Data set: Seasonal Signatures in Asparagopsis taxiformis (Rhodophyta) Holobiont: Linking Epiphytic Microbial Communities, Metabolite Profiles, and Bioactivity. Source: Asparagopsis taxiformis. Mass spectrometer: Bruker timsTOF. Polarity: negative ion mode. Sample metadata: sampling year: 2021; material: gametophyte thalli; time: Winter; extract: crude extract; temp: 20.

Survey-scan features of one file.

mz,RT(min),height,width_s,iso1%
471.1412,7.15,2.5e3,8,-
312.8231,7.15,2.4e3,89,-
291.8302,7.15,2.3e3,21,-
407.1879,7.15,1.9e3,8,-
445.1251,7.15,1.8e3,6,-
467.1059,7.15,1.8e3,6,-
590.5456,7.15,1.6e3,13,-
244.8281,7.17,5.7e3,44,-
512.6352,7.17,3.4e3,21,-
794.8545,7.17,2.0e3,6,-
796.8521,7.17,2.0e3,6,-
594.5418,7.17,1.8e3,15,-
220.8295,7.17,1.5e3,13,-
842.8412,7.17,1.4e3,5,-
718.4580,7.20,5.0e3,22,-
714.9285,7.20,3.3e3,10,-
592.5441,7.20,3.0e3,21,-
290.8165,7.20,1.6e3,23,-
509.2888,7.20,1.6e3,7,-
520.7376,7.20,1.3e3,18,-
514.6331,7.22,3.3e3,19,-
321.2436,7.22,2.1e3,12,-
419.6643,7.22,1.5e3,17,-
244.7874,7.24,2.5e3,11,-
292.8140,7.24,1.8e3,17,-
424.9013,7.24,1.7e3,5,-
262.8213,7.24,1.4e3,12,-
420.9074,7.26,4.6e3,7,-
485.2793,7.26,4.4e3,6,-
128.9330,7.26,2.1e3,72,-
502.8316,7.26,1.9e3,5,-
550.8179,7.26,1.7e3,5,-
415.2261,7.26,1.6e3,11,-
264.8190,7.26,1.3e3,13,-
548.8203,7.26,1.2e3,5,-
529.3056,7.28,2.7e3,5,-
579.2944,7.30,2.7e3,5,-
388.2530,7.32,1.9e3,5,-
319.2302,7.34,3.1e3,15,-
561.0113,7.35,1.8e3,7,-
370.9467,7.38,4.9e3,6,-
374.9406,7.38,4.7e3,7,-
675.3582,7.38,3.6e3,6,-
397.2026,7.38,1.9e3,7,-
117.9288,7.38,1.6e3,25,-
693.1908,7.40,4.3e3,4,-
352.2859,7.40,2.7e3,8,-
463.1746,7.40,2.0e3,6,-
253.2175,7.40,1.8e3,8,-
529.7995,7.40,1.8e3,7,-
485.1580,7.40,1.7e3,6,-
679.3386,7.40,1.7e3,6,-
421.2032,7.40,1.5e3,6,-
759.3398,7.43,3.3e3,6,-
283.2280,7.43,2.9e3,7,-
481.1011,7.43,2.0e3,9,-
323.2595,7.45,4.8e3,8,-
653.3020,7.47,2.7e3,5,-
184.8638,7.47,1.5e3,12,-
287.2231,7.49,4.5e3,61,-
457.7413,7.49,4.3e3,18,-
706.9247,7.49,3.2e3,17,-
447.1400,7.49,3.0e3,5,-
669.9942,7.49,2.3e3,9,-
642.9755,7.51,4.1e3,10,-
628.9794,7.51,3.4e3,7,-
313.2390,7.51,3.4e3,5,-
644.9715,7.51,2.7e3,10,-
351.2542,7.53,5.6e3,5,-
705.3524,7.53,4.2e3,6,-
501.3908,7.53,2.9e3,6,-
645.3419,7.58,3.6e3,8,-
716.9445,7.58,2.7e3,6,-
657.3860,7.60,2.8e3,6,-
722.8833,7.62,1.6e3,10,-
417.2106,7.64,2.2e3,10,-
379.1684,7.64,1.7e3,6,-
377.1698,7.64,1.6e3,6,-
144.9649,7.64,1.6e3,65,-
285.0446,7.66,4.1e3,9,-
478.2944,7.66,2.5e3,6,-
275.2021,7.66,2.5e3,6,-
353.2159,7.66,2.4e3,12,-
815.4259,7.66,2.4e3,5,-
244.7876,7.66,1.5e3,25,-
640.9590,7.66,1.5e3,7,-
662.1507,7.66,1.2e3,5,-
486.8004,7.68,1.6e3,7,-
321.2439,7.69,4.6e3,10,-
380.3171,7.69,3.8e3,6,-
919.5069,7.69,1.6e3,8,-
647.3561,7.69,1.6e3,5,-
554.3464,7.72,3.7e3,8,-
543.8144,7.72,2.3e3,10,-
321.2107,7.74,4.8e3,6,-
848.7984,7.74,4.1e3,7,-
804.8476,7.74,3.7e3,12,-
852.7919,7.74,2.7e3,9,-
469.2847,7.76,5.7e3,5,-
753.3290,7.76,5.6e3,7,-
